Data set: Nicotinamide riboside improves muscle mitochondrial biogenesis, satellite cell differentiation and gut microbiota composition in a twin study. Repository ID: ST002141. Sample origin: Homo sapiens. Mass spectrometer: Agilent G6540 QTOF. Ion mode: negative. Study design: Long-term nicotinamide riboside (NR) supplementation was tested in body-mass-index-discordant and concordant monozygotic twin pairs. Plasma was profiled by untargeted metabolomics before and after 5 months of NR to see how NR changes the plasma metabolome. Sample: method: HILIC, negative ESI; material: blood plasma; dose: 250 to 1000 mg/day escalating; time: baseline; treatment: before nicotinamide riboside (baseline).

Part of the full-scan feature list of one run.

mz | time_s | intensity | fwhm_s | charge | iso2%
344.985 | 289 | 1.1e3 | 12 | - | -
476.987 | 290 | 9.1e2 | 5 | - | -
458.994 | 290 | 8.8e2 | 4 | - | -
546.998 | 290 | 8.6e2 | 5 | - | -
474.998 | 290 | 8.1e2 | 7 | - | -
518.991 | 290 | 8.0e2 | 7 | - | -
324.994 | 291 | 1.1e3 | 14 | - | -
588.994 | 291 | 9.3e2 | 12 | - | -
526.994 | 291 | 8.3e2 | 18 | - | -
338.999 | 291 | 9.8e2 | 12 | - | -
274.991 | 292 | 8.4e2 | 6 | - | -
368.993 | 292 | 8.1e2 | 15 | - | -
482.992 | 293 | 1.0e3 | 5 | - | -
603.000 | 293 | 9.1e2 | 43 | - | -
394.982 | 293 | 9.1e2 | 4 | - | -
505.000 | 294 | 8.4e2 | 3 | - | -
488.991 | 294 | 8.0e2 | 10 | - | -
296.997 | 294 | 1.0e3 | 23 | - | -
605.000 | 294 | 9.3e2 | 10 | - | -
450.995 | 295 | 1.0e3 | 19 | - | -
746.994 | 295 | 9.4e2 | 4 | - | -
402.996 | 295 | 8.8e2 | 5 | - | -
392.979 | 295 | 8.1e2 | 6 | - | -
396.997 | 296 | 1.1e3 | 11 | - | -
514.996 | 296 | 9.2e2 | 15 | - | -
636.999 | 296 | 9.1e2 | 23 | - | -
464.997 | 296 | 9.0e2 | 18 | - | -
570.994 | 296 | 8.5e2 | 24 | - | -
604.988 | 296 | 8.4e2 | 4 | - | -
684.996 | 296 | 8.3e2 | 24 | - | -
423.003 | 296 | 1.0e3 | 7 | - | -
697.003 | 296 | 9.3e2 | 41 | - | -
356.992 | 296 | 9.1e2 | 13 | - | -
432.995 | 296 | 8.7e2 | 21 | - | -
308.996 | 297 | 1.3e3 | 9 | - | -
400.993 | 297 | 1.2e3 | 10 | - | -
324.986 | 297 | 1.2e3 | 6 | - | -
316.991 | 297 | 1.0e3 | 9 | - | -
235.008 | 297 | 9.9e2 | 4 | - | -
420.993 | 297 | 8.4e2 | 7 | - | -
596.995 | 297 | 8.0e2 | 3 | - | -
256.989 | 297 | 1.0e3 | 12 | - | -
338.993 | 297 | 9.3e2 | 7 | - | -
378.988 | 297 | 8.9e2 | 6 | - | -
620.997 | 297 | 8.5e2 | 23 | - | -
622.992 | 297 | 8.0e2 | 4 | - | -
487.002 | 299 | 9.1e2 | 30 | - | -
382.996 | 299 | 8.8e2 | 20 | - | -
499.002 | 299 | 8.2e2 | 6 | - | -
412.987 | 299 | 7.9e2 | 6 | - | -
505.005 | 299 | 9.2e2 | 5 | - | -
563.003 | 299 | 8.1e2 | 7 | - | -
206.103 | 300 | 1.2e3 | 3 | - | -
534.998 | 300 | 8.8e2 | 10 | - | -
402.998 | 301 | 1.0e3 | 10 | - | -
312.992 | 301 | 8.8e2 | 10 | - | -
176.997 | 301 | 8.5e2 | 4 | - | -
228.991 | 301 | 8.0e2 | 18 | - | -
262.993 | 301 | 1.1e3 | 6 | - | -
456.995 | 301 | 1.1e3 | 11 | - | -
444.991 | 301 | 1.1e3 | 10 | - | -
336.993 | 301 | 1.0e3 | 21 | - | -
408.994 | 301 | 1.0e3 | 23 | - | -
616.999 | 301 | 9.8e2 | 10 | - | -
430.999 | 301 | 9.4e2 | 5 | - | -
292.988 | 301 | 9.4e2 | 9 | - | -
280.988 | 301 | 9.2e2 | 5 | - | -
619.004 | 301 | 9.1e2 | 20 | - | -
502.997 | 301 | 9.0e2 | 23 | - | -
516.998 | 301 | 8.2e2 | 27 | - | -
759.007 | 301 | 8.1e2 | 24 | - | -
508.998 | 301 | 8.0e2 | 9 | - | -
467.002 | 301 | 8.0e2 | 12 | - | -
590.998 | 301 | 7.9e2 | 10 | - | -
450.988 | 302 | 1.1e3 | 5 | - | -
322.994 | 302 | 1.1e3 | 5 | - | -
504.999 | 302 | 1.1e3 | 5 | - | -
604.999 | 302 | 1.0e3 | 31 | - | -
468.995 | 302 | 1.0e3 | 10 | - | -
324.993 | 302 | 1.0e3 | 18 | - | -
490.996 | 302 | 9.7e2 | 9 | - | -
286.994 | 302 | 9.4e2 | 6 | - | -
501.001 | 302 | 8.9e2 | 7 | - | -
555.000 | 302 | 8.8e2 | 12 | - | -
388.995 | 302 | 8.8e2 | 7 | - | -
569.002 | 302 | 1.1e3 | 16 | - | -
300.994 | 302 | 1.0e3 | 26 | - | -
314.990 | 302 | 9.9e2 | 15 | - | -
350.996 | 302 | 9.1e2 | 10 | - | -
832.999 | 302 | 9.0e2 | 3 | - | -
398.995 | 302 | 8.3e2 | 17 | - | -
548.996 | 302 | 8.0e2 | 18 | - | -
426.999 | 303 | 1.1e3 | 5 | - | -
400.992 | 303 | 9.5e2 | 12 | - | -
494.991 | 303 | 9.2e2 | 18 | - | -
442.994 | 303 | 8.6e2 | 7 | - | -
384.935 | 303 | 8.4e2 | 18 | - | -
374.990 | 304 | 1.2e3 | 22 | - | -
390.995 | 304 | 9.1e2 | 15 | - | -
474.991 | 304 | 9.0e2 | 10 | - | -
378.999 | 304 | 8.6e2 | 20 | - | -
362.989 | 304 | 8.2e2 | 7 | - | -
368.997 | 305 | 1.0e3 | 12 | - | -
498.992 | 305 | 8.6e2 | 6 | - | -
475.001 | 305 | 8.2e2 | 10 | - | -
683.002 | 305 | 8.0e2 | 16 | - | -
596.992 | 306 | 8.4e2 | 7 | - | -
588.996 | 307 | 8.3e2 | 12 | - | -
693.003 | 308 | 9.0e2 | 19 | - | -
632.998 | 308 | 8.8e2 | 23 | - | -
318.986 | 308 | 9.9e2 | 4 | - | -
416.999 | 309 | 9.7e2 | 15 | - | -
304.987 | 309 | 8.7e2 | 17 | - | -
256.988 | 309 | 8.2e2 | 12 | - | -
288.996 | 310 | 8.3e2 | 11 | - | -
450.993 | 310 | 9.6e2 | 9 | - | -
458.990 | 311 | 1.1e3 | 18 | - | -
655.000 | 311 | 9.8e2 | 34 | - | -
314.991 | 311 | 9.7e2 | 59 | - | -
286.995 | 311 | 9.6e2 | 5 | - | -
665.003 | 311 | 8.0e2 | 18 | - | -
490.994 | 312 | 1.0e3 | 29 | - | -
346.993 | 312 | 9.6e2 | 18 | - | -
284.997 | 312 | 9.5e2 | 7 | - | -
538.994 | 312 | 8.4e2 | 20 | - | -
192.992 | 312 | 8.3e2 | 6 | - | -
394.984 | 312 | 1.1e3 | 22 | - | -
228.993 | 312 | 9.9e2 | 18 | - | -
448.996 | 312 | 9.8e2 | 17 | - | -
597.004 | 312 | 9.7e2 | 4 | - | -
422.998 | 312 | 9.6e2 | 9 | - | -
436.989 | 312 | 9.5e2 | 9 | - | -
421.004 | 312 | 8.8e2 | 6 | - | -
769.006 | 312 | 8.5e2 | 20 | - | -
438.996 | 313 | 1.2e3 | 7 | - | -
560.999 | 313 | 9.0e2 | 38 | - | -
556.995 | 313 | 8.7e2 | 22 | - | -
546.993 | 313 | 8.6e2 | 5 | - | -
362.991 | 313 | 1.1e3 | 5 | - | -
176.998 | 313 | 1.1e3 | 11 | - | -
669.000 | 313 | 1.0e3 | 7 | - | -
522.999 | 313 | 9.1e2 | 32 | - | -
755.003 | 313 | 8.6e2 | 39 | - | -
588.987 | 313 | 8.3e2 | 6 | - | -
218.989 | 314 | 1.2e3 | 45 | - | -
280.983 | 314 | 9.2e2 | 24 | - | -
415.003 | 314 | 8.7e2 | 12 | - | -
568.997 | 314 | 8.5e2 | 15 | - | -
686.998 | 314 | 8.3e2 | 21 | - | -
254.992 | 314 | 8.1e2 | 6 | - | -
622.992 | 314 | 8.1e2 | 4 | - | -
744.991 | 315 | 9.0e2 | 13 | - | -
506.992 | 315 | 8.9e2 | 17 | - | -
599.002 | 315 | 8.9e2 | 21 | - | -
651.000 | 315 | 8.8e2 | 12 | - | -
594.993 | 315 | 1.2e3 | 12 | - | -
332.998 | 315 | 1.1e3 | 18 | - | -
433.000 | 315 | 1.1e3 | 12 | - | -
587.011 | 315 | 1.0e3 | 8 | - | -
502.994 | 315 | 9.8e2 | 10 | - | -
322.990 | 315 | 9.5e2 | 13 | - | -
706.998 | 315 | 9.4e2 | 11 | - | -
286.989 | 315 | 9.0e2 | 6 | - | -
396.993 | 315 | 8.7e2 | 13 | - | -
528.998 | 315 | 8.6e2 | 7 | - | -
749.001 | 315 | 8.2e2 | 12 | - | -
591.001 | 315 | 8.0e2 | 5 | - | -
424.989 | 316 | 1.0e3 | 16 | - | -
492.994 | 316 | 1.0e3 | 29 | - | -
295.056 | 316 | 1.0e3 | 6 | - | -
631.003 | 316 | 9.6e2 | 4 | - | -
296.998 | 316 | 9.5e2 | 11 | - | -
250.994 | 316 | 9.5e2 | 11 | - | -
484.996 | 316 | 9.2e2 | 62 | - | -
512.993 | 316 | 9.1e2 | 12 | - | -
562.996 | 316 | 8.4e2 | 12 | - | -
330.982 | 316 | 8.0e2 | 12 | - | -
118.993 | 316 | 1.1e3 | 21 | - | -
508.993 | 316 | 1.1e3 | 49 | - | -
518.998 | 316 | 1.0e3 | 24 | - | -
571.002 | 316 | 8.5e2 | 6 | - | -
1033.991 | 317 | 1.0e3 | 31 | - | -
680.999 | 317 | 1.0e3 | 13 | - | -
426.991 | 317 | 9.9e2 | 12 | - | -
402.997 | 317 | 9.2e2 | 28 | - | -
505.004 | 317 | 9.2e2 | 13 | - | -
542.994 | 317 | 8.8e2 | 12 | - | -
149.045 | 317 | 8.8e2 | 18 | - | -
611.002 | 317 | 8.2e2 | 26 | - | -
596.997 | 317 | 8.1e2 | 9 | - | -
468.993 | 318 | 1.2e3 | 32 | - | -
180.989 | 318 | 1.1e3 | 24 | - | -
446.993 | 318 | 9.7e2 | 14 | - | -
336.989 | 318 | 9.2e2 | 7 | - | -
474.992 | 318 | 9.0e2 | 15 | - | -
615.006 | 318 | 9.0e2 | 7 | - | -
315.006 | 318 | 8.4e2 | 5 | - | -
554.995 | 318 | 8.3e2 | 13 | - | -
638.998 | 318 | 8.1e2 | 13 | - | -
548.997 | 318 | 8.0e2 | 9 | - | -
